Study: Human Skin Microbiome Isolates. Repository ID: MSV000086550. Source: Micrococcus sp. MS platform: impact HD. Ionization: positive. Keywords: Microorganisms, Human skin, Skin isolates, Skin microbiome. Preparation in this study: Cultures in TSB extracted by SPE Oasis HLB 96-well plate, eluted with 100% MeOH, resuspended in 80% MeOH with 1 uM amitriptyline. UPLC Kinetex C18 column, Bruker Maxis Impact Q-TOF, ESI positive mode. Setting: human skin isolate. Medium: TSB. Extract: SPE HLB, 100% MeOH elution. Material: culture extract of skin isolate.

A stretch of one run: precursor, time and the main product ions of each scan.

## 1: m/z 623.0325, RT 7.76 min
#m/z (Th) | Abundance [%]
269.9238 | 5
289.9330 | 6
291.9268 | 4
331.9450 | 11
351.9519 | 9
353.9470 | 5
373.9601 | 5
393.9642 | 25
395.9595 | 5
413.9706 | 13
415.9665 | 10
455.9822 | 19
457.9797 | 7
475.9901 | 18
477.9849 | 36
540.0032 | 100
541.0066 | 10
558.0156 | 30
623.0314 | 88

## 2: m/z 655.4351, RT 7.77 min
#m/z (Th) | Abundance [%]
194.9831 | 4
311.2810 | 3
445.2663 | 30
446.2672 | 7
460.2910 | 100
461.2946 | 34
462.2995 | 7
478.3001 | 3
655.4327 | 88

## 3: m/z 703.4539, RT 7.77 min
#m/z (Th) | Abundance [%]
111.0895 | 3
176.9714 | 3
194.9836 | 100
196.9879 | 3
230.0541 | 5
283.2492 | 3
468.2939 | 3
509.4577 | 21
510.4578 | 6
701.4808 | 3
703.4551 | 15

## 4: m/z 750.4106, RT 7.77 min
#m/z (Th) | Abundance [%]
198.9565 | 4
283.2513 | 4
579.4634 | 4
619.3622 | 3
674.5616 | 4
693.3456 | 3
709.3831 | 100
710.3848 | 48
711.3813 | 51
712.3853 | 18

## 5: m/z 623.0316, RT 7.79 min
#m/z (Th) | Abundance [%]
125.9667 | 4
269.9242 | 5
287.9355 | 5
289.9295 | 5
291.9298 | 4
331.9441 | 8
351.9525 | 10
353.9471 | 5
393.9630 | 19
413.9714 | 10
415.9661 | 13
455.9845 | 19
457.9815 | 5
475.9901 | 21
477.9846 | 40
540.0043 | 96
541.0052 | 10
558.0148 | 28
623.0311 | 100

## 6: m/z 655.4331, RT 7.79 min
#m/z (Th) | Abundance [%]
255.1219 | 3
283.2494 | 4
417.2314 | 5
443.2841 | 4
445.2667 | 23
446.2736 | 10
447.2748 | 3
460.2907 | 93
461.2937 | 36
462.2995 | 6
467.4077 | 3
478.3034 | 3
655.4338 | 100

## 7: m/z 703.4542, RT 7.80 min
#m/z (Th) | Abundance [%]
194.9841 | 100
355.0652 | 3
509.4526 | 20
510.4596 | 8
531.4387 | 4
701.4344 | 3
703.4507 | 15

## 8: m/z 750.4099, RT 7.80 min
#m/z (Th) | Abundance [%]
709.3826 | 100
710.3876 | 46
711.3820 | 55
712.3853 | 24

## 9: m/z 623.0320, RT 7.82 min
#m/z (Th) | Abundance [%]
125.9670 | 4
269.9236 | 6
287.9361 | 4
289.9317 | 7
290.9168 | 4
311.9339 | 4
331.9441 | 13
333.9387 | 5
351.9546 | 8
353.9456 | 7
373.9547 | 4
393.9635 | 25
413.9706 | 12
415.9653 | 12
455.9829 | 19
457.9781 | 6
475.9892 | 22
477.9845 | 35
540.0035 | 95
541.0073 | 9
558.0154 | 31
623.0313 | 100

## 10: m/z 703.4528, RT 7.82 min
#m/z (Th) | Abundance [%]
194.9848 | 100
195.9869 | 7
196.9733 | 4
211.1913 | 4
509.4536 | 21
510.4548 | 5
645.3683 | 9
646.3690 | 6
703.4575 | 17

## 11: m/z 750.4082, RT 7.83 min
#m/z (Th) | Abundance [%]
198.9562 | 4
709.3810 | 100
710.3856 | 45
711.3809 | 52
712.3877 | 16
713.3848 | 4

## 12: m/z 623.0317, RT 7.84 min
#m/z (Th) | Abundance [%]
125.9667 | 5
269.9225 | 6
287.9361 | 4
289.9307 | 8
290.9149 | 4
291.9277 | 5
331.9445 | 10
333.9397 | 5
351.9512 | 9
353.9464 | 5
373.9537 | 4
393.9630 | 23
413.9702 | 14
415.9674 | 11
455.9827 | 16
457.9813 | 7
475.9883 | 21
477.9863 | 43
540.0038 | 100
541.0057 | 11
558.0156 | 31
623.0323 | 93

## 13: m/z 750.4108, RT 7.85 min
#m/z (Th) | Abundance [%]
709.3831 | 100
710.3865 | 45
711.3838 | 54
712.3836 | 19

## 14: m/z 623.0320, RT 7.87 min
#m/z (Th) | Abundance [%]
125.9665 | 5
269.9247 | 5
287.9354 | 4
289.9309 | 8
290.9151 | 4
329.9480 | 5
331.9423 | 13
351.9505 | 10
352.9355 | 5
353.9473 | 5
393.9632 | 26
395.9566 | 6
413.9707 | 13
415.9676 | 13
455.9821 | 22
457.9801 | 6
475.9903 | 22
477.9846 | 37
540.0035 | 100
541.0067 | 13
558.0145 | 31
623.0316 | 100

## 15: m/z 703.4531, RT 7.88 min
#m/z (Th) | Abundance [%]
176.9696 | 3
194.9850 | 100
355.0634 | 8
509.4537 | 19
510.4554 | 8
511.4609 | 3
531.4330 | 3
645.3693 | 58
646.3736 | 25
647.3743 | 4
701.6002 | 3
703.4579 | 14

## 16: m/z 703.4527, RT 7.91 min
#m/z (Th) | Abundance [%]
194.9843 | 73
299.0506 | 4
355.0606 | 6
497.2922 | 3
509.4562 | 14
510.4579 | 7
531.4349 | 6
535.4321 | 5
645.3696 | 100
646.3732 | 39
647.3785 | 6
701.4385 | 5
703.4555 | 15

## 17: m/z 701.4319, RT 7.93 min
#m/z (Th) | Abundance [%]
194.9843 | 69
223.0459 | 4
228.1330 | 3
355.0616 | 6
509.4536 | 16
510.4571 | 5
531.4341 | 4
535.4286 | 5
645.3685 | 100
646.3703 | 43
647.3738 | 11
701.4222 | 3

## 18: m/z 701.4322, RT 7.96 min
#m/z (Th) | Abundance [%]
176.9737 | 4
194.9839 | 83
228.1343 | 8
299.0480 | 3
355.0637 | 5
509.4526 | 18
510.4579 | 6
535.4318 | 3
645.3685 | 100
646.3737 | 47
647.3706 | 12
701.4288 | 6

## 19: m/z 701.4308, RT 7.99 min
#m/z (Th) | Abundance [%]
194.9836 | 60
355.0664 | 3
509.4531 | 16
510.4624 | 5
535.4244 | 4
645.3683 | 100
646.3723 | 40
647.3745 | 10
701.4351 | 5

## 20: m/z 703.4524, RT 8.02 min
#m/z (Th) | Abundance [%]
90.9451 | 3
95.0548 | 4
137.1096 | 3
176.9723 | 6
194.9837 | 100
195.9877 | 5
228.1372 | 3
299.0446 | 4
320.6672 | 4
497.2817 | 3
509.4541 | 22
510.4614 | 7
531.4345 | 4
535.4422 | 4
645.3704 | 44
646.3705 | 19
701.4341 | 4
701.6191 | 4
703.4536 | 21

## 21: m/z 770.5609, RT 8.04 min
#m/z (Th) | Abundance [%]
191.9478 | 6
226.9351 | 6
283.2525 | 88
284.2555 | 18
311.2841 | 100
312.2874 | 21
340.3107 | 36
341.3078 | 8
368.3447 | 37
369.3426 | 10
380.3083 | 8
408.3386 | 15
646.5810 | 6
647.5713 | 9
768.4943 | 5
770.5602 | 90

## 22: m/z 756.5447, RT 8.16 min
#m/z (Th) | Abundance [%]
194.9830 | 4
283.2473 | 4
299.0461 | 4
300.0555 | 3
311.2879 | 6
370.3217 | 7
398.3577 | 8
676.5890 | 100
677.5913 | 36
678.5887 | 6
685.4177 | 3
712.3889 | 10
753.4630 | 4

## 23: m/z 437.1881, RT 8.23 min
#m/z (Th) | Abundance [%]
114.1030 | 4
435.2254 | 9
435.2651 | 7
437.1876 | 100

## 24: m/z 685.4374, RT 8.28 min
#m/z (Th) | Abundance [%]
685.4374 | 100

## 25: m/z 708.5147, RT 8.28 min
#m/z (Th) | Abundance [%]
194.9858 | 3
383.1340 | 4
439.1996 | 17
440.2011 | 7
495.2624 | 100
496.2656 | 33
497.2664 | 7
551.3264 | 94
552.3306 | 41
553.3317 | 13
607.3897 | 91
608.3954 | 48
609.3966 | 9
663.4544 | 64
664.4612 | 40
665.4601 | 12
708.5155 | 3

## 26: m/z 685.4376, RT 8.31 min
#m/z (Th) | Abundance [%]
685.4372 | 100

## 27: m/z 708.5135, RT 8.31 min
#m/z (Th) | Abundance [%]
194.9832 | 4
439.1976 | 18
440.2033 | 4
495.2629 | 93
496.2639 | 28
497.2761 | 6
551.3274 | 100
552.3303 | 41
553.3367 | 11
607.3917 | 93
608.3924 | 45
609.3931 | 9
663.4552 | 70
664.4575 | 39
665.4500 | 3

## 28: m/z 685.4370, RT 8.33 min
#m/z (Th) | Abundance [%]
685.4369 | 100

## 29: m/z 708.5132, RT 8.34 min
#m/z (Th) | Abundance [%]
439.1980 | 18
440.2018 | 4
495.2635 | 95
496.2664 | 28
497.2709 | 8
551.3277 | 98
552.3292 | 43
553.3348 | 7
607.3910 | 100
608.3947 | 45
609.3995 | 9
663.4547 | 67
664.4618 | 41
665.4617 | 9

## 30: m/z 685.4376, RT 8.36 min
#m/z (Th) | Abundance [%]
685.4373 | 100

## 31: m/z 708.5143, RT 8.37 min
#m/z (Th) | Abundance [%]
439.1958 | 16
440.2063 | 4
495.2628 | 88
496.2674 | 29
497.2712 | 5
551.3266 | 100
552.3312 | 40
553.3347 | 9
607.3908 | 84
608.3943 | 41
609.3985 | 9
663.4540 | 65
664.4572 | 33
665.4626 | 8

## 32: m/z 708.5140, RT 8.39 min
#m/z (Th) | Abundance [%]
439.1986 | 16
440.2008 | 6
495.2641 | 79
496.2674 | 31
497.2729 | 5
551.3272 | 100
552.3313 | 38
553.3348 | 7
607.3917 | 84
608.3954 | 42
609.3995 | 10
663.4560 | 63
664.4585 | 29
665.4629 | 7

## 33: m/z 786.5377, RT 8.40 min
#m/z (Th) | Abundance [%]
122.0708 | 5
124.0613 | 100
125.0634 | 11
439.2006 | 3
495.2639 | 27
496.2683 | 9
551.3257 | 32
552.3296 | 12
607.3908 | 32
608.3963 | 13
609.4020 | 4
663.4564 | 21
664.4590 | 11
665.4613 | 3

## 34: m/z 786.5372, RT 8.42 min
#m/z (Th) | Abundance [%]
122.0703 | 6
123.0668 | 4
124.0610 | 100
125.0619 | 10
495.2632 | 25
496.2666 | 8
551.3251 | 30
552.3304 | 11
607.3909 | 32
608.3950 | 14
663.4546 | 21
664.4552 | 13

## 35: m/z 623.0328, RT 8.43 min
#m/z (Th) | Abundance [%]
125.9663 | 6
274.9176 | 4
289.9313 | 7
290.9178 | 5
291.9266 | 4
329.9536 | 5
331.9439 | 11
351.9561 | 4
371.9644 | 5
393.9663 | 17
413.9695 | 13
415.9642 | 18
455.9847 | 12
475.9915 | 19
477.9873 | 41
540.0031 | 91
541.0054 | 8
558.0149 | 30
623.0316 | 100

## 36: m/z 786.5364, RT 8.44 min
#m/z (Th) | Abundance [%]
105.0429 | 4
122.0693 | 6
124.0611 | 100
125.0605 | 10
439.1976 | 5
495.2644 | 21
496.2645 | 8
551.3265 | 30
552.3324 | 12
553.3305 | 3
607.3911 | 35
608.3919 | 13
663.4539 | 20
664.4557 | 11

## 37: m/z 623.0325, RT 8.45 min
#m/z (Th) | Abundance [%]
267.9295 | 6
269.9234 | 6
287.9364 | 6
289.9305 | 7
309.9425 | 5
331.9445 | 12
333.9387 | 6
351.9502 | 8
353.9456 | 7
393.9641 | 22
395.9597 | 5
413.9701 | 14
415.9677 | 11
455.9814 | 21
457.9779 | 8
475.9910 | 21
477.9855 | 38
478.9911 | 5
540.0044 | 91
541.0046 | 9
558.0131 | 37
623.0317 | 100

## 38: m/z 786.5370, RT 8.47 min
#m/z (Th) | Abundance [%]
105.0420 | 3
122.0701 | 5
124.0611 | 100
125.0640 | 12
439.2012 | 4
495.2628 | 25
496.2652 | 9
551.3263 | 33
552.3298 | 13
607.3916 | 23
608.3937 | 14
609.4007 | 4
663.4552 | 21
664.4551 | 11

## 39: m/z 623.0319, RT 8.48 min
#m/z (Th) | Abundance [%]
125.9660 | 4
289.9323 | 8
291.9253 | 4
331.9460 | 14
351.9490 | 8
393.9639 | 17
413.9685 | 14
415.9676 | 11
455.9810 | 17
457.9813 | 5
475.9895 | 17
477.9844 | 35
540.0040 | 88
541.0063 | 10
558.0131 | 24
559.0164 | 6
623.0337 | 100

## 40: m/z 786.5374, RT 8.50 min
#m/z (Th) | Abundance [%]
105.0420 | 4
122.0711 | 7
123.0676 | 3
124.0613 | 100
125.0628 | 8
439.1965 | 4
495.2626 | 26
496.2650 | 9
551.3270 | 30
552.3322 | 9
607.3887 | 24
608.3921 | 12
663.4560 | 17
664.4595 | 11

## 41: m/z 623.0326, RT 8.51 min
#m/z (Th) | Abundance [%]
125.9674 | 5
287.9386 | 4
289.9310 | 6
311.9385 | 5
331.9453 | 17
349.9533 | 4
351.9486 | 9
353.9499 | 6
393.9609 | 22
395.9604 | 6
413.9704 | 11
415.9666 | 16
455.9824 | 21
457.9789 | 11
475.9929 | 19
477.9848 | 41
478.9814 | 5
540.0043 | 92
541.0070 | 11
558.0151 | 30
559.0156 | 5
623.0306 | 100

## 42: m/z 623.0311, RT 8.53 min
#m/z (Th) | Abundance [%]
125.9665 | 4
267.9255 | 5
269.9224 | 5
287.9359 | 4
289.9304 | 6
331.9456 | 12
351.9510 | 9
373.9551 | 5
391.9701 | 4
393.9648 | 15
395.9611 | 5
413.9729 | 13
415.9677 | 12
455.9838 | 17
457.9810 | 9
475.9897 | 21
477.9853 | 35
540.0026 | 94
541.0057 | 7
558.0150 | 35
623.0318 | 100

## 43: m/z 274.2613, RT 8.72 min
#m/z (Th) | Abundance [%]
88.0437 | 6
106.0568 | 5
218.0921 | 7
230.2296 | 6
254.2329 | 20
256.2474 | 19
257.2507 | 8
272.2441 | 7
274.2608 | 100

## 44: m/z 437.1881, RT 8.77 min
#m/z (Th) | Abundance [%]
179.0871 | 4
209.0610 | 4
211.1266 | 5
223.0793 | 4
293.1202 | 5
435.2125 | 5
435.2638 | 5
437.1871 | 100

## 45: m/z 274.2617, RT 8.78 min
#m/z (Th) | Abundance [%]
88.0460 | 7
106.0585 | 8
200.0862 | 6
212.2185 | 16
254.2367 | 16
256.2498 | 12
274.2594 | 100

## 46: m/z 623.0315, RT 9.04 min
#m/z (Th) | Abundance [%]
125.9670 | 5
269.9248 | 9
287.9360 | 5
289.9309 | 8
290.9168 | 5
329.9493 | 6
331.9454 | 13
333.9421 | 6
351.9509 | 9
353.9452 | 6
373.9561 | 4
393.9630 | 22
413.9694 | 16
415.9682 | 16
455.9835 | 23
457.9811 | 5
475.9905 | 20
477.9854 | 36
540.0052 | 100
541.0109 | 10
558.0143 | 36
623.0305 | 92

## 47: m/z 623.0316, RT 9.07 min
#m/z (Th) | Abundance [%]
269.9217 | 5
289.9290 | 6
309.9385 | 4
329.9501 | 4
331.9438 | 12
333.9397 | 5
351.9491 | 7
353.9469 | 4
393.9632 | 21
395.9641 | 6
411.9755 | 4
413.9728 | 15
415.9664 | 14
455.9834 | 16
457.9770 | 8
475.9893 | 26
477.9869 | 34
478.9854 | 6
540.0045 | 100
541.0112 | 9
558.0157 | 32
623.0323 | 89

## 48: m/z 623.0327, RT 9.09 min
#m/z (Th) | Abundance [%]
289.9332 | 6
290.9169 | 5
292.9103 | 5
309.9374 | 5
331.9433 | 8
351.9517 | 7
353.9470 | 4
391.9661 | 5
393.9643 | 20
413.9744 | 11
415.9658 | 14
455.9839 | 23
457.9810 | 6
475.9901 | 23
477.9856 | 38
478.9883 | 4
540.0038 | 81
541.0081 | 9
558.0148 | 32
623.0311 | 100

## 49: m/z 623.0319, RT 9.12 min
#m/z (Th) | Abundance [%]
125.9653 | 6
269.9246 | 5
289.9301 | 7
329.9481 | 4
331.9453 | 11
351.9546 | 6
393.9633 | 25
413.9717 | 15
415.9651 | 14
455.9834 | 15
457.9810 | 8
475.9866 | 19
477.9854 | 42
478.9849 | 4
540.0036 | 100
541.0094 | 9
558.0151 | 30
559.0216 | 5
623.0316 | 89

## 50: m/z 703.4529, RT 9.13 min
#m/z (Th) | Abundance [%]
158.9446 | 3
194.9842 | 100
195.9900 | 4
226.9311 | 5
509.4556 | 14
510.4570 | 7
701.3908 | 6
703.4532 | 14

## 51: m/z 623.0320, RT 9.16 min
#m/z (Th) | Abundance [%]
269.9256 | 5
287.9350 | 4
289.9323 | 4
290.9129 | 6
331.9443 | 8
351.9496 | 6
393.9628 | 21
413.9745 | 13
415.9662 | 13
455.9825 | 18
457.9775 | 5
475.9891 | 18
477.9850 | 36
478.9810 | 5
540.0038 | 92
541.0076 | 11
558.0143 | 24
623.0305 | 100

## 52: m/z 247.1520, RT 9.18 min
#m/z (Th) | Abundance [%]
83.0291 | 3
107.0328 | 5
124.0610 | 100
125.0637 | 6
148.0632 | 22
165.0921 | 11

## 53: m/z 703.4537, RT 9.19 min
#m/z (Th) | Abundance [%]
176.9719 | 4
194.9838 | 100
195.9882 | 5
226.9347 | 4
509.4521 | 16
510.4576 | 7
511.4633 | 3
531.4385 | 4
703.4537 | 13

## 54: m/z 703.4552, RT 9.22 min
#m/z (Th) | Abundance [%]
194.9845 | 100
195.9877 | 3
226.9353 | 6
509.4541 | 19
510.4579 | 10
701.3925 | 3
703.4570 | 12

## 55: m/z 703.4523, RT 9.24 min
#m/z (Th) | Abundance [%]
158.9423 | 3
194.9847 | 100
195.9887 | 7
226.9348 | 14
509.4536 | 18
510.4550 | 9
531.4350 | 5
703.4531 | 13

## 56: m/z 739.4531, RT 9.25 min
#m/z (Th) | Abundance [%]
158.9435 | 3
176.9705 | 2
198.9564 | 60
199.9598 | 3
200.9344 | 3
216.9058 | 3
216.9688 | 7
226.9360 | 5
287.1810 | 4
423.1812 | 2
475.2415 | 7
497.2290 | 9
498.2269 | 3
739.4526 | 100

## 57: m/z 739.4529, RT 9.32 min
#m/z (Th) | Abundance [%]
176.9707 | 5
194.9829 | 3
198.9562 | 76
199.9632 | 5
216.9037 | 6
216.9665 | 9
226.9391 | 3
254.8125 | 3
287.1841 | 5
475.2392 | 12
497.2200 | 6
498.2264 | 2
644.0118 | 6
739.4525 | 100

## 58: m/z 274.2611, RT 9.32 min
#m/z (Th) | Abundance [%]
88.0436 | 6
106.0585 | 13
212.2197 | 5
230.2338 | 5
254.2329 | 13
256.2507 | 18
274.2608 | 100

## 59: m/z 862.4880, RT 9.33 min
#m/z (Th) | Abundance [%]
206.8783 | 5
216.9042 | 5
352.8924 | 5
437.1944 | 6
725.4361 | 9
726.4414 | 5
739.4433 | 14
742.9481 | 5
862.4847 | 100

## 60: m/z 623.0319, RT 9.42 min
#m/z (Th) | Abundance [%]
269.9220 | 4
289.9328 | 8
291.9272 | 4
331.9445 | 11
333.9405 | 5
351.9508 | 10
353.9448 | 5
373.9578 | 5
393.9648 | 22
395.9590 | 5
413.9714 | 14
415.9678 | 13
455.9833 | 20
457.9791 | 6
475.9896 | 21
477.9862 | 39
478.9843 | 4
540.0043 | 94
541.0060 | 11
558.0159 | 31
623.0321 | 100

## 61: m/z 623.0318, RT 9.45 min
#m/z (Th) | Abundance [%]
269.9237 | 5
287.9351 | 5
289.9319 | 7
290.9166 | 4
291.9268 | 5
329.9478 | 4
331.9441 | 14
351.9513 | 8
353.9468 | 6
373.9575 | 5
393.9635 | 24
395.9579 | 5
413.9716 | 16
415.9660 | 15
455.9820 | 23
457.9789 | 7
475.9901 | 21
477.9857 | 37
540.0042 | 100
541.0067 | 10
558.0148 | 36
623.0319 | 95

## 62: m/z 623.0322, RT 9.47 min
#m/z (Th) | Abundance [%]
287.9346 | 5
289.9317 | 8
290.9160 | 5
291.9269 | 5
329.9475 | 5
331.9432 | 13
333.9410 | 6
351.9514 | 10
353.9472 | 4
373.9580 | 6
393.9631 | 25
395.9607 | 6
413.9702 | 16
415.9664 | 13
455.9836 | 20
457.9807 | 7
475.9901 | 22
477.9857 | 42
540.0046 | 100
541.0067 | 11
558.0157 | 33
623.0317 | 93

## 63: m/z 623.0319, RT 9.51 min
#m/z (Th) | Abundance [%]
269.9242 | 4
289.9315 | 7
290.9157 | 5
331.9439 | 10
333.9399 | 5
351.9510 | 9
353.9481 | 4
393.9638 | 21
413.9709 | 15
415.9677 | 14
455.9827 | 18
457.9796 | 5
475.9894 | 21
477.9849 | 37
478.9832 | 4
540.0041 | 93
541.0067 | 10
558.0148 | 30
623.0323 | 100
